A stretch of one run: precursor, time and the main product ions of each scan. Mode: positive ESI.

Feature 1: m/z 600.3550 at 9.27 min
135.093 [26.66];
146.097 [36.28];
149.024 [18.51];
220.185 [18.51];
303.136 [25.17];
365.194 [19.99];
442.800 [30.35];
578.287 [20.72];
594.455 [24.43];
600.360 [100.00]

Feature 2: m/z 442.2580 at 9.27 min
133.109 [100.00];
155.109 [64.99];
161.110 [49.00];
164.115 [49.00];
210.187 [68.98];
260.145 [49.00];
287.175 [55.00];
360.155 [50.00];
361.131 [49.00];
381.147 [54.00]

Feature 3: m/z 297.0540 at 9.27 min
95.082 [8.06];
95.088 [8.61];
123.124 [7.91];
171.122 [7.07];
195.119 [15.73];
252.095 [10.00];
265.106 [94.87];
266.105 [7.60];
280.132 [100.00];
281.140 [14.27]

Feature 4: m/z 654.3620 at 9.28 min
105.079 [40.69];
234.071 [38.37];
318.198 [46.49];
319.222 [47.67];
338.210 [41.84];
357.135 [46.49];
357.150 [70.90];
562.299 [100.00];
629.880 [59.31];
637.262 [56.98]

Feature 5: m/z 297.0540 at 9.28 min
93.070 [7.78];
95.084 [9.28];
109.108 [9.25];
251.097 [16.58];
252.101 [12.41];
265.106 [100.00];
266.111 [30.42];
280.125 [33.42];
280.135 [49.78];
282.052 [9.05]

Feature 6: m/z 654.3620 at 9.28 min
183.119 [45.87];
252.195 [44.70];
266.959 [70.60];
319.217 [43.52];
348.238 [100.00];
404.237 [38.83];
444.755 [50.57];
500.251 [50.57];
521.757 [50.57];
614.285 [62.35]

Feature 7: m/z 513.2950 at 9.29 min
155.054 [6.11];
177.097 [5.34];
301.299 [12.41];
351.133 [100.00];
379.225 [5.54];
392.150 [31.35];
392.168 [30.81];
399.297 [5.34];
431.304 [5.34];
455.270 [14.32]

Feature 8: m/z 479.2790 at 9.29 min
213.132 [47.16];
335.247 [39.84];
351.119 [59.74];
351.129 [100.00];
352.143 [89.99];
357.146 [63.95];
419.290 [48.22];
431.280 [83.85];
438.200 [51.36];
439.238 [42.99]

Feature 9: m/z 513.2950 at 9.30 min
104.106 [5.36];
219.135 [11.96];
311.148 [5.36];
351.130 [100.00];
366.173 [6.60];
392.156 [18.63];
392.172 [9.76];
458.093 [5.54];
473.192 [8.57];
495.234 [5.89]

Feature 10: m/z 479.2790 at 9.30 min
255.108 [22.43];
259.130 [18.65];
269.012 [21.26];
348.290 [16.90];
351.130 [100.00];
351.151 [22.09];
352.137 [31.08];
352.150 [16.32];
420.227 [18.65];
439.236 [50.33]

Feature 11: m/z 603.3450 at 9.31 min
280.102 [100.00];
285.078 [71.44];
357.171 [79.35];
389.222 [65.09];
395.202 [68.24];
417.185 [83.04];
449.214 [88.89];
458.307 [61.90];
562.378 [76.21];
583.297 [76.21]

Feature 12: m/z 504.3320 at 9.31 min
109.104 [53.47];
171.141 [87.93];
172.133 [67.25];
221.195 [60.36];
265.232 [60.36];
337.187 [53.47];
359.266 [62.07];
366.104 [53.47];
418.253 [65.54];
464.201 [100.00]

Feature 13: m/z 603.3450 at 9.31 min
209.081 [53.43];
227.125 [43.91];
281.240 [51.53];
357.146 [79.22];
358.145 [37.21];
417.186 [100.00];
445.245 [30.53];
459.312 [39.12];
546.195 [28.63];
585.289 [49.64]

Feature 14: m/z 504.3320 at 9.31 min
100.078 [69.62];
206.080 [71.43];
219.176 [66.06];
343.083 [57.14];
377.231 [53.56];
443.361 [78.54];
445.299 [100.00];
465.093 [66.06];
476.105 [57.14];
487.343 [66.06]

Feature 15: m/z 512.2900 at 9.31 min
194.125 [86.32];
205.196 [72.59];
246.185 [36.99];
262.151 [38.37];
308.115 [100.00];
348.039 [38.37];
415.193 [36.99];
471.054 [50.69];
471.287 [42.47];
479.227 [39.73]

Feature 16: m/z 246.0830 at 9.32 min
79.061 [10.54];
124.089 [43.21];
144.090 [8.91];
157.029 [9.95];
159.082 [9.95];
186.091 [51.81];
187.100 [100.00];
188.101 [13.00];
205.105 [17.47];
232.124 [10.10]

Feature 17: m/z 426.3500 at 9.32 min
127.044 [4.16];
212.080 [5.51];
229.125 [5.51];
322.305 [6.54];
322.318 [10.26];
323.315 [100.00];
323.344 [4.84];
324.314 [4.50];
324.324 [4.99];
363.277 [4.55]

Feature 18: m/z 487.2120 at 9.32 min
137.101 [28.34];
202.089 [28.34];
212.120 [39.39];
328.174 [29.04];
365.112 [48.40];
366.159 [27.65];
367.284 [100.00];
368.281 [38.72];
446.254 [33.19];
469.233 [29.72]

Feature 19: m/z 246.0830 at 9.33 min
83.065 [20.72];
124.086 [22.10];
124.092 [32.34];
186.086 [25.60];
186.096 [72.32];
187.089 [20.55];
187.097 [100.00];
200.119 [13.11];
205.102 [17.33];
217.103 [21.86]

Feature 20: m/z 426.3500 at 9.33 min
142.164 [6.07];
161.133 [8.09];
203.066 [7.97];
308.996 [6.57];
322.313 [29.32];
323.314 [100.00];
323.343 [6.57];
324.330 [7.84];
385.177 [5.18];
386.232 [8.47]

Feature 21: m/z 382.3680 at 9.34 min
163.149 [18.22];
197.124 [17.13];
197.143 [51.94];
259.067 [100.00];
301.087 [17.67];
324.324 [40.32];
341.208 [38.50];
342.211 [22.65];
348.254 [28.73];
351.132 [30.95]

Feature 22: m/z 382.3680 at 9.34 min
179.081 [18.56];
231.119 [25.28];
259.060 [20.54];
260.073 [12.64];
322.336 [11.06];
324.329 [100.00];
324.990 [14.22];
341.219 [30.02];
347.301 [13.43];
364.228 [16.20]

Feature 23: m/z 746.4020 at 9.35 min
374.127 [39.13];
413.207 [25.37];
587.332 [24.65];
630.329 [30.44];
664.337 [47.10];
665.377 [24.65];
667.268 [23.92];
686.326 [70.29];
705.324 [100.00];
706.350 [25.37]

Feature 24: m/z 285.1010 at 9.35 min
105.072 [6.06];
197.108 [8.67];
211.059 [19.82];
212.068 [9.17];
225.074 [100.00];
226.083 [33.01];
239.086 [19.69];
268.127 [29.10];
268.138 [7.65];
269.136 [11.98]

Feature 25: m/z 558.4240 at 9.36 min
126.070 [45.29];
325.126 [51.58];
341.177 [45.29];
350.245 [53.13];
357.155 [70.31];
369.327 [46.87];
371.231 [42.19];
375.189 [74.96];
430.259 [60.94];
514.307 [100.00]

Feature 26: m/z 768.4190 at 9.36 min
134.086 [3.65];
435.290 [4.20];
464.253 [5.93];
642.389 [6.48];
645.964 [3.28];
686.278 [13.29];
686.304 [27.32];
687.291 [31.76];
687.342 [3.01];
768.425 [100.00]

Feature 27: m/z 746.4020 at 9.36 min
124.083 [4.23];
175.151 [3.27];
178.053 [3.75];
421.270 [3.75];
464.096 [6.34];
497.255 [3.85];
635.306 [2.88];
651.353 [7.88];
705.308 [3.94];
746.413 [100.00]

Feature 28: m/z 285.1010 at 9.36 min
211.058 [23.28];
213.078 [9.03];
225.075 [100.00];
226.066 [8.06];
226.079 [26.42];
226.095 [7.49];
239.090 [15.61];
240.089 [6.78];
268.130 [35.74];
268.201 [5.36]

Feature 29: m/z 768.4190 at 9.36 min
357.152 [15.83];
578.972 [6.61];
657.011 [8.01];
664.654 [7.01];
686.283 [33.98];
686.306 [24.74];
687.292 [7.79];
710.730 [20.43];
711.388 [6.81];
768.416 [100.00]

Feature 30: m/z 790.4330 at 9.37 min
97.070 [7.93];
255.168 [6.58];
271.329 [8.61];
375.130 [7.26];
452.220 [10.97];
461.136 [5.74];
527.380 [6.58];
704.981 [7.59];
723.032 [6.24];
790.432 [100.00]

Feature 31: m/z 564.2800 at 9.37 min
107.051 [49.48];
151.119 [75.00];
189.168 [29.70];
211.112 [30.69];
316.104 [36.63];
441.805 [38.59];
505.319 [37.61];
509.234 [33.65];
524.563 [38.59];
541.836 [100.00]

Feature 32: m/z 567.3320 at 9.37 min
235.102 [64.83];
248.079 [92.62];
271.322 [90.76];
300.138 [62.97];
321.202 [87.03];
392.254 [70.41];
509.242 [64.83];
518.357 [61.13];
527.271 [100.00];
539.267 [62.97]

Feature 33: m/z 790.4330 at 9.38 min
159.109 [10.49];
358.151 [9.49];
375.131 [12.99];
530.376 [9.24];
568.420 [15.99];
625.373 [8.50];
625.862 [9.74];
651.053 [9.99];
751.365 [11.24];
790.434 [100.00]

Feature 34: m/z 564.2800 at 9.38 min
109.106 [93.60];
342.272 [60.84];
358.152 [45.64];
371.188 [44.47];
396.719 [58.51];
441.798 [44.47];
441.808 [100.00];
475.738 [77.24];
483.178 [45.64];
559.439 [50.33]

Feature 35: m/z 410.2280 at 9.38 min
183.117 [7.46];
223.127 [8.31];
223.150 [9.22];
251.142 [100.00];
251.161 [16.93];
252.145 [13.28];
269.152 [17.07];
269.162 [11.61];
279.137 [54.30];
280.142 [13.78]

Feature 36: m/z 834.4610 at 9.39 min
177.106 [8.45];
359.272 [6.88];
481.261 [9.63];
519.238 [9.04];
619.984 [7.07];
649.328 [7.86];
757.082 [9.43];
790.418 [9.43];
819.088 [6.88];
834.468 [100.00]

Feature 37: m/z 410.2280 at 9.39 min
195.123 [12.70];
223.111 [11.82];
223.150 [11.82];
225.086 [12.41];
251.145 [100.00];
252.149 [12.70];
255.136 [11.59];
269.161 [14.33];
279.137 [78.86];
280.134 [9.60]

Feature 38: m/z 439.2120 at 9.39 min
266.171 [10.46];
357.149 [100.00];
358.149 [13.23];
358.164 [12.59];
389.309 [5.28];
392.313 [7.62];
392.328 [5.66];
393.323 [6.99]

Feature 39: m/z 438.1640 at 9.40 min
163.068 [4.68];
224.947 [5.04];
227.122 [4.23];
266.176 [10.39];
282.240 [4.53];
357.149 [100.00];
392.313 [8.88];
394.201 [11.80]

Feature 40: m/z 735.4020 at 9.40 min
339.287 [52.08];
366.161 [54.16];
389.105 [97.88];
492.411 [70.82];
557.269 [100.00];
601.281 [52.08];
607.336 [66.65];
636.262 [56.25];
699.410 [60.41];
718.078 [54.16]

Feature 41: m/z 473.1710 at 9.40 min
121.068 [5.32];
351.132 [100.00];
352.317 [4.24];
451.189 [9.56]

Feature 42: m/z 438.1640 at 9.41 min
266.181 [5.72];
356.163 [4.47];
357.148 [100.00];
357.169 [15.21];
392.317 [8.29];
394.200 [40.31];
394.219 [7.44]

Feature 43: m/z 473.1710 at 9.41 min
351.129 [100.00]

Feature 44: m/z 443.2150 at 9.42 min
121.110 [17.74];
167.104 [18.19];
225.114 [16.82];
269.138 [23.19];
269.165 [16.37];
315.118 [25.92];
316.122 [16.37];
317.133 [100.00];
317.151 [23.34];
403.138 [17.28]

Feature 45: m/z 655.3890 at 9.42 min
169.089 [13.87];
205.061 [11.10];
267.082 [9.71];
331.158 [10.06];
434.237 [15.26];
444.701 [10.41];
497.275 [10.75];
557.607 [12.13];
642.913 [9.36];
655.380 [100.00]

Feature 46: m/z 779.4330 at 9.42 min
200.056 [8.89];
437.235 [6.80];
474.718 [9.68];
480.656 [7.32];
493.218 [6.80];
592.742 [8.37];
619.297 [7.32];
721.321 [7.06];
765.732 [7.06];
779.438 [100.00]

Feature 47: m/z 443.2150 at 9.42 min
167.108 [100.00];
171.006 [43.44];
220.191 [68.87];
229.106 [46.62];
289.098 [49.80];
301.141 [48.73];
317.130 [45.55];
317.145 [68.87];
352.142 [44.51];
362.156 [55.10]

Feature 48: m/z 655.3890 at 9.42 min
147.103 [37.50];
261.126 [41.23];
357.143 [53.73];
357.166 [41.23];
359.146 [33.74];
509.347 [50.00];
542.846 [100.00];
573.158 [35.00];
583.129 [54.97];
597.290 [51.24]

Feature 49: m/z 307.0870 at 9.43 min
98.987 [6.79];
105.070 [22.60];
139.025 [7.27];
261.071 [28.56];
261.168 [6.95];
275.098 [38.99];
275.111 [9.00];
289.109 [7.58];
290.111 [100.00];
291.115 [21.33]

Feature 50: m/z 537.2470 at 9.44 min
109.091 [30.88];
232.082 [31.90];
325.189 [40.43];
327.159 [37.22];
345.152 [29.79];
354.997 [30.85];
445.282 [80.85];
517.306 [100.00];
518.402 [32.97];
522.600 [32.97]

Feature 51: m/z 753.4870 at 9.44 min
144.079 [35.39];
228.953 [98.79];
499.227 [32.93];
509.297 [54.88];
524.339 [34.14];
633.247 [37.81];
642.334 [100.00];
695.340 [86.60];
697.353 [36.60];
708.336 [46.36]

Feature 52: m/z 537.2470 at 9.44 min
97.069 [50.93];
100.111 [58.49];
142.938 [54.73];
313.266 [73.62];
320.144 [64.16];
340.225 [73.62];
350.956 [66.06];
457.458 [66.06];
497.386 [62.26];
503.338 [100.00]

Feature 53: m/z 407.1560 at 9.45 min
89.060 [31.58];
119.097 [65.80];
192.146 [43.85];
197.169 [51.75];
255.100 [37.71];
296.144 [49.11];
301.195 [34.20];
351.120 [100.00];
351.135 [27.20];
367.237 [32.45]

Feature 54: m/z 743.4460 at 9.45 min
137.029 [67.50];
297.188 [49.34];
339.068 [51.94];
357.159 [42.86];
391.170 [50.66];
425.133 [38.95];
442.172 [42.86];
444.213 [55.82];
511.239 [100.00];
642.252 [40.26]

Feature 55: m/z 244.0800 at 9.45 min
86.024 [100.00];
119.016 [61.25];
141.925 [85.78];
146.097 [67.38];
202.072 [67.38];
203.081 [73.50];
211.112 [61.25];
216.131 [85.78];
228.081 [72.58];
229.099 [91.86]

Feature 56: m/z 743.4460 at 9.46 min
267.128 [6.45];
453.385 [3.81];
507.161 [4.69];
518.275 [6.01];
640.012 [4.84];
661.024 [5.42];
667.267 [4.98];
689.537 [4.98];
708.225 [4.54];
743.452 [100.00]

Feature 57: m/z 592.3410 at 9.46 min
114.074 [50.72];
299.158 [56.54];
357.147 [56.54];
357.169 [55.07];
367.281 [55.07];
415.287 [55.07];
519.829 [69.55];
544.636 [84.04];
575.272 [53.63];
592.342 [100.00]

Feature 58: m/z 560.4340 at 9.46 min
97.106 [37.93];
247.116 [89.70];
345.177 [100.00];
357.202 [47.14];
391.221 [47.14];
473.194 [49.45];
474.218 [90.86];
481.346 [50.58];
518.273 [79.33];
543.220 [42.53]

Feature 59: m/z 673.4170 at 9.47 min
167.040 [6.11];
233.177 [7.94];
240.070 [5.29];
275.187 [10.59];
357.144 [19.56];
359.153 [6.93];
391.133 [9.17];
589.368 [7.33];
634.305 [6.31];
673.412 [100.00]

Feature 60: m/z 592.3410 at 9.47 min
252.041 [79.03];
313.274 [88.72];
314.283 [58.10];
323.273 [85.53];
334.332 [100.00];
365.166 [61.31];
367.307 [51.92];
465.207 [72.59];
551.317 [56.47];
574.238 [58.10]

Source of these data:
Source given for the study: cover crops
Preparation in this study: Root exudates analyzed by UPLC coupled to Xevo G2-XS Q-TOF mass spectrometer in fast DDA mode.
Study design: Root exudates of about 19 cover crop species were profiled by untapped LC-MS/MS in data-dependent acquisition mode. Each species has about three replicates, alongside pooled QC and blank samples. The design supports comparing exudate profiles between species.
Material: root exudate
Study: CoverCrop RootExudates LCMS/MS DDA
Accession: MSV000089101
